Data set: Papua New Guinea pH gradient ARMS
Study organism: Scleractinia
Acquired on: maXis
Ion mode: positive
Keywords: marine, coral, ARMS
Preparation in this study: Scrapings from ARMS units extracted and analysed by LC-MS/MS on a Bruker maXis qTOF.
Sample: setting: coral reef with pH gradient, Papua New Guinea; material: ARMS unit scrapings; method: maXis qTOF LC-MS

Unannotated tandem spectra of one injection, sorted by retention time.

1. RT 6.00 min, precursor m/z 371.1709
209.1213 : 100
290.1396 : 100
228.0553 : 88
147.0302 : 32
293.0571 : 31
371.1716 : 30
133.1052 : 26
210.1211 : 26
215.1123 : 25
224.0832 : 25
201.0108 : 24
311.0726 : 24
253.1141 : 24
275.0298 : 24
313.2029 : 24
121.0633 : 23
172.1022 : 23
201.1604 : 23
338.0893 : 22
131.0023 : 21
258.0999 : 21
263.0538 : 21
182.0294 : 21
367.2346 : 21
178.1887 : 21
149.0934 : 20
237.0614 : 20
297.0378 : 20

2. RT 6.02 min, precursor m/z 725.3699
725.3732 : 100
723.4550 : 9
421.2853 : 9
371.1620 : 8
705.4406 : 6
185.1287 : 6
447.9139 : 6
705.3522 : 6
474.2873 : 6
701.8945 : 6
133.1006 : 6
264.0685 : 6
411.8375 : 6
359.2214 : 5
159.1150 : 5
223.9880 : 5
532.3162 : 5
706.1453 : 5
311.0188 : 5
464.2896 : 5
587.2522 : 5
234.1624 : 5
490.7415 : 5
562.2433 : 5
704.8563 : 5
722.4354 : 5
134.1082 : 5
559.8134 : 5

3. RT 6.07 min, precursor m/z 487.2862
487.2879 : 100
409.1922 : 12
92.0619 : 9
270.1930 : 8
203.1071 : 8
173.1324 : 8
228.0660 : 8
485.1406 : 8
134.1081 : 8
169.0178 : 8
357.7244 : 8
387.2480 : 8
281.0128 : 7
125.0235 : 7
223.1517 : 7
255.1096 : 7
288.1198 : 7
367.6848 : 7
462.2462 : 7
177.1595 : 7
190.0310 : 7
448.1454 : 7
420.3094 : 7
446.2263 : 7
110.0695 : 7
209.1299 : 7
411.2827 : 7
236.1510 : 7

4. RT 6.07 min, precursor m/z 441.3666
115.0869 : 100
359.2278 : 20
370.7057 : 20
180.0906 : 17
225.1690 : 17
253.1100 : 16
227.1833 : 16
379.1332 : 16
165.1278 : 15
147.0302 : 15
173.0906 : 15
113.0695 : 14
147.0085 : 14
154.9849 : 14
306.8944 : 14
137.0619 : 14
403.9994 : 14
263.0956 : 13
347.2487 : 13
425.3365 : 13
310.1629 : 13
313.2620 : 13
343.1839 : 13
439.4042 : 13
190.0777 : 13
215.0598 : 13
230.1506 : 13
269.1831 : 13

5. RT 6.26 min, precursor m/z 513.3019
513.3044 : 100
337.2303 : 4
455.2555 : 4
511.2974 : 4
191.1850 : 3
282.7737 : 3
428.5051 : 3
104.1085 : 3
313.2796 : 3
185.0428 : 3
187.0388 : 3
159.1199 : 3
334.1997 : 3
354.3109 : 3
270.1930 : 3
317.1451 : 3
185.1357 : 3
188.1182 : 3
342.0824 : 3
432.2498 : 3
337.1673 : 3
392.1629 : 3
449.2879 : 3
110.0720 : 3
227.0303 : 3
383.9302 : 3
184.0649 : 3
230.9937 : 3

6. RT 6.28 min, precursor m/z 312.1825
154.9994 : 100
136.9898 : 83
215.1800 : 43
173.0120 : 37
109.1003 : 32
145.0993 : 30
98.9845 : 30
131.0856 : 28
259.1373 : 28
96.0882 : 28
95.0867 : 24
147.1161 : 22
143.0851 : 22
161.1296 : 21
129.0716 : 20
153.0285 : 19
151.0056 : 19
105.0697 : 19
147.0794 : 19
106.0731 : 18
155.0849 : 16
219.0288 : 15
205.0744 : 15
121.1011 : 15
287.1676 : 13
121.0627 : 13
215.0424 : 13
297.1980 : 13

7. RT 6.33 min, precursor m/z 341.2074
134.0989 : 100
110.1074 : 57
148.1113 : 57
220.1323 : 54
133.1050 : 53
183.1047 : 53
110.9715 : 51
91.0602 : 50
123.1147 : 50
237.0334 : 50
128.9884 : 46
155.0590 : 46
122.0946 : 46
147.1047 : 46
200.1396 : 46
206.0558 : 46
239.0754 : 46
130.0779 : 45
159.1147 : 44
171.1113 : 44
157.1003 : 43
199.1526 : 43
240.1737 : 43
129.0653 : 42
240.2276 : 42
257.1058 : 42
123.0816 : 41
290.1702 : 41

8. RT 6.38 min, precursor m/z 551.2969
551.2998 : 100
491.2772 : 25
492.2783 : 8
509.3013 : 4
201.1643 : 3
493.2800 : 3
451.2837 : 3
548.3913 : 2
482.2263 : 2
336.1605 : 2
446.2774 : 2
178.1093 : 2
440.2271 : 2
380.6971 : 2
549.4069 : 2
113.0993 : 2
290.1643 : 2
488.2806 : 2
104.1061 : 2
219.0948 : 2
447.2155 : 2
152.0779 : 2
209.1187 : 2
401.1729 : 2
348.0237 : 2
217.0962 : 2
231.1004 : 2
369.2096 : 2

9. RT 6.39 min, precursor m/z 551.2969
551.2994 : 100
491.2762 : 38
492.2818 : 11
433.2658 : 4
132.1009 : 4
549.4062 : 3
139.1112 : 3
173.0932 : 2
231.1056 : 2
119.0854 : 2
493.2848 : 2
343.2023 : 2
369.7101 : 2
212.0712 : 2
510.3223 : 2
479.3368 : 2
147.1195 : 2
214.0861 : 2
246.1588 : 2
260.1406 : 2
365.2922 : 2
137.0650 : 2
335.2228 : 2
534.2949 : 2
237.1287 : 2
359.1259 : 2
168.0664 : 2
187.0633 : 2

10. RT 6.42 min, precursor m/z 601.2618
601.2646 : 100
366.1446 : 3
171.1193 : 3
489.9214 : 3
540.3008 : 2
314.6583 : 2
285.1547 : 2
110.0761 : 2
137.0183 : 2
304.2295 : 2
580.2603 : 2
394.2667 : 2
293.0538 : 2
307.0021 : 2
584.8428 : 2
219.0266 : 2
472.3342 : 2
167.1079 : 2
229.0980 : 2
314.3089 : 2
179.1357 : 2
221.1542 : 2
381.3101 : 2
457.2682 : 2
593.3079 : 2
339.2429 : 2
350.7050 : 2
448.9292 : 2

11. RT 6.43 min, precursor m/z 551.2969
290.1386 : 100
236.1479 : 92
451.2816 : 75
337.1579 : 71
341.1595 : 61
548.3736 : 57
433.2645 : 55
278.1409 : 52
441.2211 : 52
342.7562 : 51
490.2870 : 48
209.1154 : 47
291.1443 : 46
237.1079 : 45
491.2768 : 45
201.0615 : 44
186.0900 : 43
549.2911 : 43
123.1171 : 42
105.1119 : 41
400.9887 : 41
133.0982 : 41
223.0916 : 41
296.2842 : 41
301.1341 : 40
142.0844 : 40
406.2103 : 40
448.3433 : 40

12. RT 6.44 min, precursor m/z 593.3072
593.3090 : 100
533.2861 : 33
473.2672 : 30
474.2688 : 14
190.0687 : 11
551.2992 : 9
300.9871 : 7
535.2275 : 6
282.9778 : 6
534.2927 : 6
134.0819 : 6
295.1970 : 6
218.1205 : 6
264.9673 : 5
554.3431 : 5
491.2740 : 5
475.2685 : 5
191.0694 : 5
369.2267 : 4
591.3923 : 4
231.1024 : 4
233.1148 : 4
494.2923 : 4
272.1725 : 4
402.2213 : 4
499.1936 : 4
203.1780 : 4
130.0483 : 4

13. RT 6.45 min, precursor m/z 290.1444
131.0018 : 100
156.0356 : 73
149.0098 : 64
147.0309 : 58
105.0709 : 34
172.1013 : 31
127.0387 : 30
175.0282 : 26
217.0404 : 25
158.9981 : 23
209.1191 : 23
201.0543 : 20
173.1351 : 19
107.0839 : 18
135.0015 : 18
108.0292 : 18
197.0994 : 18
205.1914 : 17
211.1147 : 17
142.9982 : 17
233.0338 : 17
137.0580 : 17
157.0406 : 17
175.1520 : 17
244.0463 : 17
118.0258 : 16
193.0027 : 16
218.1058 : 16

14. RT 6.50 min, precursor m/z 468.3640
381.2960 : 100
365.3119 : 30
382.3019 : 20
391.2175 : 15
179.0611 : 14
191.1712 : 14
151.1097 : 14
366.3202 : 14
121.0973 : 13
466.3499 : 13
109.1074 : 12
410.3212 : 12
452.0085 : 12
149.1346 : 12
201.1575 : 12
231.0936 : 12
217.1223 : 11
392.2062 : 11
448.2422 : 11
115.0717 : 11
170.1895 : 11
340.1841 : 11
393.3303 : 11
127.1118 : 11
145.0652 : 11
215.1347 : 11
219.1030 : 11
227.1802 : 11

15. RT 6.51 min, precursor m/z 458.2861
458.2877 : 100
311.2198 : 68
188.0672 : 24
293.2057 : 13
312.2236 : 13
147.1194 : 12
375.1869 : 9
188.1001 : 9
130.0031 : 8
437.3831 : 8
116.0686 : 8
456.3098 : 8
296.0342 : 8
256.1245 : 7
114.0556 : 7
144.1032 : 7
355.2892 : 7
390.6941 : 7
298.1026 : 7
456.2216 : 7
310.2378 : 7
356.1563 : 7
121.1031 : 6
213.1727 : 6
343.1911 : 6
456.2644 : 6
109.1032 : 6
173.1350 : 6

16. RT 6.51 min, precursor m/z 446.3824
446.3844 : 100
375.1831 : 11
129.0790 : 10
365.2768 : 9
213.0768 : 9
269.2025 : 9
428.3196 : 9
147.1025 : 9
321.1518 : 9
274.1887 : 8
177.0852 : 8
301.1375 : 8
110.1054 : 8
122.0748 : 8
263.9096 : 8
300.1954 : 8
342.1485 : 7
209.0205 : 7
209.1385 : 7
240.0316 : 7
386.2498 : 7
144.1032 : 7
171.0646 : 7
233.1492 : 7
275.1914 : 7
284.2044 : 7
107.0159 : 7
236.1581 : 7

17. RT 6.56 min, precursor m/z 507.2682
507.2720 : 100
195.0035 : 51
313.2777 : 36
447.2541 : 25
489.2545 : 18
415.2256 : 16
475.2537 : 15
337.3064 : 14
303.1161 : 14
274.1463 : 13
201.0868 : 13
467.3214 : 13
243.1360 : 13
258.1075 : 13
151.0754 : 12
390.2573 : 12
245.1066 : 12
197.1581 : 12
231.1002 : 12
199.0300 : 12
252.1554 : 12
188.0798 : 12
217.1602 : 12
400.2548 : 12
269.0373 : 11
163.0728 : 11
346.1060 : 11
416.2274 : 11

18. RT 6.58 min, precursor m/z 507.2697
507.2737 : 100
313.2709 : 45
176.9914 : 42
447.2536 : 26
121.1049 : 23
203.1044 : 20
257.1544 : 20
194.9991 : 19
415.2267 : 16
116.1116 : 16
504.8224 : 15
205.1258 : 15
217.1575 : 15
504.3859 : 14
137.0589 : 14
187.1477 : 14
104.1065 : 14
314.3055 : 14
189.1514 : 13
283.1252 : 13
189.0929 : 13
448.2567 : 13
109.1178 : 13
119.0885 : 13
144.0889 : 13
205.0517 : 13
170.0874 : 13
177.0880 : 13

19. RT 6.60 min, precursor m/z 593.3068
533.2873 : 100
593.3079 : 96
591.4168 : 37
473.2665 : 20
433.2699 : 19
474.2663 : 18
534.2964 : 18
431.2572 : 14
491.2614 : 13
231.1025 : 12
233.1219 : 11
163.1492 : 11
415.2530 : 11
247.1745 : 11
273.1813 : 10
492.2809 : 10
490.2871 : 10
184.1594 : 10
208.1180 : 10
455.2766 : 10
147.0181 : 10
303.8721 : 9
324.1475 : 9
556.3643 : 9
494.1594 : 9
591.2892 : 9
290.1366 : 9
391.2450 : 9

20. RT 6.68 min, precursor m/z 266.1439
129.0690 : 100
153.0703 : 63
167.0860 : 53
157.0641 : 52
213.0895 : 49
185.0963 : 49
166.0773 : 42
179.0834 : 40
143.0862 : 37
165.0679 : 37
117.0708 : 35
181.1013 : 33
183.0807 : 33
195.1162 : 33
209.1298 : 32
119.0202 : 30
192.0914 : 30
155.0874 : 29
141.0710 : 29
147.0818 : 28
152.0713 : 27
157.1055 : 27
203.0827 : 27
225.0891 : 26
120.0298 : 25
196.1201 : 25
178.0957 : 25
132.0076 : 23

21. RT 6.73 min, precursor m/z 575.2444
309.1154 : 100
325.1109 : 76
307.1000 : 59
327.1252 : 35
343.1236 : 27
323.0971 : 23
308.1032 : 17
271.0985 : 16
341.1061 : 15
310.1201 : 14
289.0941 : 14
326.1169 : 14
261.0898 : 12
251.0332 : 11
289.1144 : 10
269.0844 : 10
371.1455 : 10
344.1195 : 9
235.0839 : 9
283.0977 : 8
251.0766 : 8
308.2532 : 8
541.3715 : 8
324.0957 : 8
305.0858 : 8
573.1954 : 8
253.0818 : 8
247.1432 : 7

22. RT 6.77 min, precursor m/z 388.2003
388.2000 : 100
203.1852 : 7
107.0879 : 6
189.0947 : 6
111.1204 : 6
275.1581 : 6
201.0867 : 6
116.0685 : 5
192.0966 : 5
293.1611 : 5
253.1897 : 5
189.0279 : 5
197.1915 : 5
200.1495 : 5
95.0870 : 5
225.1328 : 5
133.1050 : 5
99.0384 : 4
234.0797 : 4
145.0969 : 4
149.0251 : 4
188.1561 : 4
227.9034 : 4
269.1859 : 4
293.2498 : 4
215.1091 : 4
109.1019 : 4
255.1187 : 4

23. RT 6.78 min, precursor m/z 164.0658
105.0012 : 100
135.1015 : 79
140.0609 : 78
155.0565 : 77
151.0410 : 54
115.0561 : 50
127.0526 : 47
128.0296 : 47
97.9644 : 45
106.0050 : 44
119.0461 : 43
119.0258 : 42
122.0988 : 42
156.0195 : 41
136.0276 : 39
120.0863 : 37
128.0635 : 37
154.0718 : 37
104.0555 : 35
118.0738 : 35
105.0730 : 35
134.0985 : 33
118.0126 : 32
142.0802 : 32
156.0842 : 32
116.0556 : 30
141.0755 : 30
149.1177 : 30

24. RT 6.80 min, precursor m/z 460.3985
460.3997 : 100
162.1096 : 4
386.3647 : 4
144.1014 : 4
236.1551 : 3
169.0974 : 3
147.1364 : 3
191.1410 : 3
199.1108 : 3
188.1509 : 2
217.1868 : 2
145.1012 : 2
124.0862 : 2
193.8469 : 2
323.1344 : 2
107.9733 : 2
415.3140 : 2
98.9870 : 2
231.2055 : 2
295.0627 : 2
313.1625 : 2
175.1178 : 2
156.1889 : 2
217.0197 : 2
260.2433 : 2
311.1205 : 2
363.1956 : 2
131.0666 : 2

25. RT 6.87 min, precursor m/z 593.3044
451.3221 : 100
593.3101 : 57
367.2237 : 56
434.3156 : 27
452.3269 : 26
253.1905 : 23
339.2308 : 20
317.1373 : 19
453.3433 : 19
368.2263 : 18
433.3073 : 17
270.1836 : 15
591.3610 : 14
553.3470 : 14
167.0671 : 14
411.3281 : 14
470.3400 : 14
434.3498 : 13
450.3143 : 13
97.1015 : 13
127.1017 : 13
173.1328 : 13
187.1439 : 13
207.1120 : 13
291.2061 : 13
147.1173 : 13
248.0237 : 13
157.1008 : 12

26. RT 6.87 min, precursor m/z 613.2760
142.9379 : 100
553.2609 : 22
554.2581 : 13
611.2930 : 10
343.2263 : 9
160.9512 : 9
538.2686 : 8
513.2452 : 7
241.1917 : 7
347.6638 : 7
143.9411 : 6
313.2872 : 6
450.6776 : 6
329.1636 : 6
603.3298 : 6
465.2616 : 6
433.3188 : 6
305.0882 : 6
343.1550 : 6
559.7646 : 6
263.1800 : 5
382.2170 : 5
507.2685 : 5
135.0827 : 5
144.9348 : 5
183.0838 : 5
187.1178 : 5
288.3467 : 5

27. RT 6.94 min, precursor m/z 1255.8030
639.4006 : 100
640.4073 : 45
641.4064 : 28
960.3841 : 10
412.2653 : 8
637.4639 : 8
805.0867 : 8
1056.6486 : 8
597.3987 : 7
488.1476 : 7
645.6754 : 7
711.2889 : 7
1255.7986 : 7
644.4774 : 6
752.3848 : 6
703.2230 : 6
670.2543 : 6
705.3356 : 6
1139.9591 : 6
711.4003 : 6
731.1759 : 6
1206.8690 : 6
642.4363 : 6
912.5502 : 6
526.5986 : 6
563.7159 : 5
642.3018 : 5
521.0735 : 5

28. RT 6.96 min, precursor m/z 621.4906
405.4101 : 100
387.4001 : 94
406.4086 : 42
388.4018 : 36
111.1164 : 27
97.1019 : 22
123.1141 : 21
423.4164 : 18
221.1196 : 17
555.3549 : 16
305.3201 : 15
368.0851 : 15
158.1021 : 13
181.9700 : 13
335.3366 : 13
109.0999 : 12
322.1987 : 12
354.3292 : 12
279.2769 : 12
393.4087 : 12
143.0871 : 12
162.1338 : 12
110.1094 : 12
194.1099 : 12
335.2128 : 12
180.1090 : 11
345.3448 : 11
125.1349 : 11

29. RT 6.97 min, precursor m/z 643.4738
643.4734 : 100
641.4763 : 15
333.2032 : 13
335.2165 : 11
331.1843 : 9
351.2156 : 8
640.4156 : 8
468.3243 : 6
101.0628 : 6
548.3704 : 6
214.0946 : 5
425.2152 : 5
337.1967 : 5
200.0609 : 5
438.2740 : 5
554.2582 : 5
315.1291 : 5
454.0880 : 5
509.3152 : 4
324.1867 : 4
419.0899 : 4
638.0969 : 4
145.1202 : 4
481.2248 : 4
574.3497 : 4
248.1421 : 4
152.0775 : 4
345.1958 : 4

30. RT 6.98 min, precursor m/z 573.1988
571.2067 : 100
573.1983 : 76
95.0899 : 19
486.6755 : 18
497.0211 : 18
309.1189 : 18
360.2126 : 17
219.1767 : 17
281.1593 : 17
163.1541 : 16
303.2269 : 16
318.9299 : 16
395.1635 : 15
269.1011 : 15
543.3812 : 15
235.0583 : 15
104.1104 : 14
404.0950 : 14
543.1446 : 14
215.1442 : 14
330.7158 : 14
437.2538 : 14
276.9372 : 14
286.1703 : 14
386.7386 : 14
479.1968 : 13
553.3027 : 13
293.1442 : 13

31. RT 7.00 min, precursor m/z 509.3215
509.3237 : 100
491.3151 : 34
184.0748 : 20
449.3062 : 17
104.1072 : 14
492.3247 : 13
431.2924 : 13
450.3145 : 9
409.3114 : 8
132.0876 : 6
287.2589 : 5
297.1550 : 5
236.1581 : 5
325.2125 : 5
361.2863 : 5
315.0361 : 5
191.0831 : 5
95.0872 : 4
175.1440 : 4
380.3043 : 4
105.1093 : 4
310.8887 : 4
427.0972 : 4
489.3488 : 4
503.0425 : 4
345.1923 : 4
124.9986 : 4
150.0815 : 4

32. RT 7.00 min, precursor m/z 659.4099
659.4175 : 100
329.2090 : 41
389.1952 : 32
331.2253 : 28
173.0772 : 20
371.1759 : 19
330.2093 : 16
507.2740 : 15
341.2095 : 12
391.1938 : 12
313.2019 : 11
631.2636 : 10
471.2794 : 10
390.1860 : 9
656.3542 : 9
222.1301 : 8
316.1392 : 8
137.0952 : 8
267.1558 : 8
315.1357 : 8
169.0947 : 8
174.0810 : 8
415.2124 : 8
311.2209 : 8
657.4152 : 8
331.2700 : 8
615.4308 : 8
657.2518 : 7

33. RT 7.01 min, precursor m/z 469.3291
211.1477 : 100
209.1301 : 83
409.3112 : 47
251.1777 : 42
155.0882 : 36
252.1860 : 31
129.0709 : 30
341.2444 : 27
145.1019 : 27
212.1548 : 27
171.1154 : 25
353.2498 : 23
183.1147 : 21
327.2301 : 21
199.1477 : 20
169.1002 : 19
309.2210 : 19
391.2972 : 19
277.1966 : 18
210.1328 : 18
281.2256 : 18
123.1154 : 15
185.1321 : 15
201.1631 : 15
373.2888 : 15
237.1628 : 14
280.2062 : 14
143.0832 : 14

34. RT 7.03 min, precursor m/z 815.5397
329.2069 : 100
330.2088 : 31
331.2250 : 21
509.3246 : 19
332.2292 : 16
511.3274 : 12
331.1924 : 11
316.1390 : 9
496.3357 : 9
166.0521 : 9
393.6971 : 9
417.3481 : 8
559.2358 : 8
380.1877 : 8
423.2355 : 8
557.3408 : 8
646.2368 : 8
498.8953 : 8
355.1578 : 7
383.6530 : 7
462.2885 : 7
507.6638 : 7
329.1578 : 7
399.2688 : 7
229.1431 : 7
322.2511 : 7
225.2195 : 7
311.1834 : 7

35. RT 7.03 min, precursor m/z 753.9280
723.4176 : 100
724.4251 : 69
293.1579 : 45
485.3578 : 28
467.2483 : 23
257.1829 : 19
226.9521 : 19
563.3851 : 19
480.2144 : 18
751.3972 : 18
751.6262 : 17
169.1050 : 17
173.0433 : 17
361.1198 : 16
365.1740 : 16
621.2876 : 16
270.3072 : 16
419.3100 : 16
524.1444 : 15
691.9011 : 15
147.1217 : 15
415.3907 : 15
423.1413 : 15
469.2939 : 15
410.2110 : 15
550.8386 : 15
445.2721 : 14
481.1376 : 14

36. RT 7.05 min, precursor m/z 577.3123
577.3121 : 100
517.2921 : 63
457.2695 : 53
458.2731 : 26
503.3967 : 21
274.2169 : 20
495.3463 : 19
91.0583 : 16
225.1330 : 16
459.2741 : 14
328.1296 : 14
518.2916 : 12
488.2839 : 12
206.0845 : 12
234.9363 : 12
135.1169 : 11
173.0826 : 11
575.4133 : 11
119.0875 : 11
179.1276 : 11
347.3030 : 11
322.2511 : 11
174.1131 : 10
520.2970 : 10
203.1296 : 10
207.1057 : 10
343.2205 : 10
158.9642 : 10

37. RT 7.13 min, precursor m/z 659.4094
385.1777 : 100
629.2261 : 46
601.2235 : 41
386.1859 : 39
657.3291 : 27
317.1427 : 27
659.4084 : 24
318.1522 : 20
555.1946 : 19
189.0855 : 18
574.2413 : 17
602.2231 : 16
273.1086 : 16
373.2003 : 15
656.3351 : 14
367.1947 : 14
630.2349 : 14
556.1870 : 13
260.2303 : 13
387.1682 : 13
641.4093 : 13
453.1345 : 12
295.2163 : 12
480.2562 : 12
561.3358 : 12
657.4046 : 12
603.2237 : 11
656.4614 : 11

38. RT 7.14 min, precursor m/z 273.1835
119.0859 : 100
131.0850 : 83
143.0845 : 72
129.0700 : 65
145.1002 : 60
157.1024 : 40
159.1129 : 39
105.0711 : 36
199.1086 : 36
117.0690 : 34
156.0914 : 33
144.0902 : 33
115.0562 : 31
128.0643 : 31
171.1156 : 31
185.1342 : 31
91.0557 : 28
125.0568 : 27
173.1317 : 26
181.1017 : 26
141.0737 : 26
163.0727 : 25
133.0984 : 23
175.1519 : 23
179.0851 : 23
161.1329 : 23
168.0895 : 23
165.0663 : 23

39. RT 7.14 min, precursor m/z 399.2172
159.0081 : 100
329.1332 : 21
295.1993 : 21
157.9972 : 19
313.1803 : 16
161.0032 : 15
297.1653 : 15
198.1402 : 15
189.0145 : 15
312.1743 : 15
96.0920 : 14
245.0452 : 14
201.0559 : 14
116.1072 : 14
148.1180 : 14
243.0771 : 14
311.1394 : 13
315.1668 : 13
97.0640 : 13
296.1643 : 13
301.1045 : 13
125.0256 : 12
135.1182 : 12
212.1540 : 12
268.1521 : 12
144.9933 : 12
147.1194 : 12
217.0870 : 12

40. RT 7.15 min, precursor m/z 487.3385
487.3414 : 100
485.3474 : 6
245.1262 : 6
217.1310 : 6
105.0691 : 6
141.0733 : 6
205.0773 : 5
213.1523 : 5
351.9136 : 5
189.1650 : 5
329.1327 : 5
443.3510 : 5
173.1324 : 5
195.1124 : 5
265.2530 : 5
267.1819 : 5
255.1667 : 5
145.1107 : 4
469.3175 : 4
298.9141 : 4
125.0946 : 4
339.0926 : 4
310.2539 : 4
311.1835 : 4
149.1297 : 4
150.1254 : 4
301.0961 : 4
407.3221 : 4

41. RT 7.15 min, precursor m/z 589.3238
317.1491 : 100
319.1618 : 41
315.1261 : 32
318.1507 : 28
331.1519 : 22
587.3901 : 22
320.1691 : 21
285.0841 : 14
533.2784 : 14
314.1385 : 14
313.1521 : 12
421.2768 : 12
233.1461 : 12
587.3278 : 12
147.0422 : 12
455.3171 : 12
503.2390 : 12
367.2154 : 12
444.3573 : 12
549.2752 : 12
179.1064 : 11
281.1494 : 11
295.1135 : 11
316.1365 : 11
217.1017 : 11
550.2878 : 11
95.0822 : 10
132.9878 : 10

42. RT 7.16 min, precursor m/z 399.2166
159.0077 : 100
313.1825 : 18
399.2142 : 17
158.0034 : 15
109.0250 : 14
313.1423 : 13
312.1741 : 12
115.0867 : 12
155.0865 : 11
256.1692 : 10
194.9303 : 10
274.1131 : 10
160.0131 : 9
287.1310 : 9
161.1336 : 9
189.1213 : 9
133.0134 : 9
135.0778 : 9
185.1330 : 9
359.2391 : 9
284.9095 : 8
333.1891 : 8
315.1811 : 8
380.3860 : 8
163.1086 : 7
231.1238 : 7
129.9873 : 7
381.3375 : 7

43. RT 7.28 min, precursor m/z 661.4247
661.4318 : 100
291.1196 : 39
561.3453 : 30
311.2160 : 27
657.4820 : 26
356.1956 : 22
659.4175 : 21
525.2101 : 21
375.2142 : 18
584.4294 : 18
279.0978 : 18
575.2410 : 18
320.8918 : 18
465.2935 : 17
531.2703 : 17
223.0894 : 16
558.2468 : 16
629.2507 : 16
407.2261 : 16
303.2031 : 15
321.1770 : 15
557.2445 : 15
618.4493 : 15
271.1688 : 15
643.4207 : 15
135.1172 : 15
634.2428 : 15
640.4729 : 15

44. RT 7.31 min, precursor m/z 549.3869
297.1797 : 100
298.1859 : 12
313.1706 : 11
209.1503 : 9
161.0615 : 9
128.0704 : 9
435.3050 : 8
91.0585 : 8
457.1943 : 8
269.0364 : 7
304.9871 : 7
507.2522 : 7
437.3295 : 7
463.3640 : 7
387.1661 : 7
431.5099 : 7
269.1536 : 7
511.3753 : 7
422.2542 : 6
547.4490 : 6
179.0613 : 6
180.0827 : 6
504.2446 : 6
523.2936 : 6
491.2752 : 6
359.3375 : 6
435.2137 : 6
453.2792 : 6

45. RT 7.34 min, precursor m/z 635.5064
405.4121 : 100
387.3980 : 61
297.1826 : 45
141.0553 : 42
423.4183 : 36
388.3920 : 30
633.4236 : 25
633.4717 : 24
414.6820 : 21
123.1181 : 21
406.4128 : 20
381.3760 : 19
150.1330 : 18
255.0590 : 18
277.2851 : 18
109.0327 : 18
137.1397 : 18
111.1167 : 18
135.1201 : 18
217.1031 : 18
261.0758 : 17
318.2025 : 17
407.4378 : 17
158.9595 : 17
165.1614 : 17
334.2547 : 17
324.0369 : 16
541.0977 : 16

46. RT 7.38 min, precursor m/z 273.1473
137.0599 : 100
131.0605 : 19
162.0657 : 18
216.1108 : 17
139.0643 : 17
241.0585 : 16
138.0640 : 16
143.0874 : 16
174.9599 : 15
117.0666 : 15
130.9990 : 15
133.1006 : 14
188.0172 : 14
116.0537 : 14
190.0914 : 14
123.0796 : 13
124.9923 : 13
129.0677 : 13
105.0814 : 13
131.0901 : 13
211.1090 : 13
161.1296 : 13
203.1100 : 13
271.2474 : 12
109.0638 : 12
137.0883 : 12
271.2114 : 12
167.0797 : 12

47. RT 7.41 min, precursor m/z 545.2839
477.3005 : 100
269.0353 : 45
499.2859 : 44
111.0452 : 25
543.3634 : 22
478.3024 : 21
483.3902 : 21
483.3241 : 17
527.3422 : 17
125.0971 : 15
219.0389 : 15
130.0511 : 14
339.9808 : 14
501.2758 : 14
500.2793 : 14
200.9548 : 14
95.0844 : 13
109.1014 : 13
222.1840 : 13
479.3072 : 13
188.0421 : 12
484.3791 : 12
314.2072 : 12
315.1393 : 12
476.8790 : 12
195.0016 : 12
526.3306 : 12
375.2071 : 12

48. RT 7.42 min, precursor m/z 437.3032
137.0571 : 100
243.1347 : 70
107.0872 : 30
179.1441 : 29
151.0758 : 29
250.2005 : 28
187.0730 : 28
314.1896 : 28
191.1810 : 27
244.1445 : 27
267.1337 : 27
133.0985 : 26
111.1166 : 25
187.1481 : 25
285.1438 : 24
111.0798 : 23
273.1424 : 23
161.1373 : 23
203.1018 : 23
379.3316 : 23
231.1032 : 21
221.1204 : 21
253.1969 : 21
313.1745 : 20
232.1402 : 20
255.1387 : 20
109.0619 : 19
218.1356 : 19

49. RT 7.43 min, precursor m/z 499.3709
481.3657 : 100
372.2555 : 44
482.3719 : 42
499.3718 : 40
258.1860 : 18
373.2556 : 16
497.3629 : 15
483.3687 : 15
497.2518 : 13
259.1950 : 12
345.1906 : 10
265.1726 : 9
354.2555 : 9
228.9359 : 8
253.1241 : 8
496.3545 : 8
137.1375 : 8
349.1460 : 8
281.0433 : 7
357.1644 : 7
105.0685 : 7
213.1238 : 7
445.3826 : 7
480.2881 : 7
141.0713 : 7
349.3134 : 7
280.2165 : 7
231.1031 : 6

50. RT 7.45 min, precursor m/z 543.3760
288.1935 : 100
543.3782 : 88
316.1902 : 22
289.1978 : 19
511.3488 : 17
269.0372 : 16
482.3391 : 12
483.3924 : 10
315.1634 : 10
513.3665 : 9
514.3691 : 8
95.0919 : 8
306.1514 : 8
342.9479 : 7
523.8304 : 7
234.1029 : 7
409.1737 : 7
540.3688 : 7
109.0679 : 7
136.9811 : 7
365.3187 : 7
395.4724 : 7
111.0429 : 6
432.4980 : 6
317.1769 : 6
241.1047 : 6
191.0281 : 6
258.1443 : 6

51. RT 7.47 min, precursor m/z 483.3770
483.3818 : 100
348.1978 : 35
347.1977 : 34
481.3579 : 23
271.1785 : 18
242.1270 : 17
183.1508 : 16
197.1135 : 16
365.2541 : 15
174.1447 : 15
177.1356 : 15
417.2956 : 15
149.0958 : 15
337.8588 : 14
350.3102 : 14
218.9619 : 14
290.1367 : 14
413.2683 : 13
451.2742 : 13
163.0527 : 13
239.1834 : 13
365.1628 : 13
112.0982 : 12
143.0921 : 12
218.0705 : 12
309.2523 : 12
134.1035 : 12
283.2458 : 12
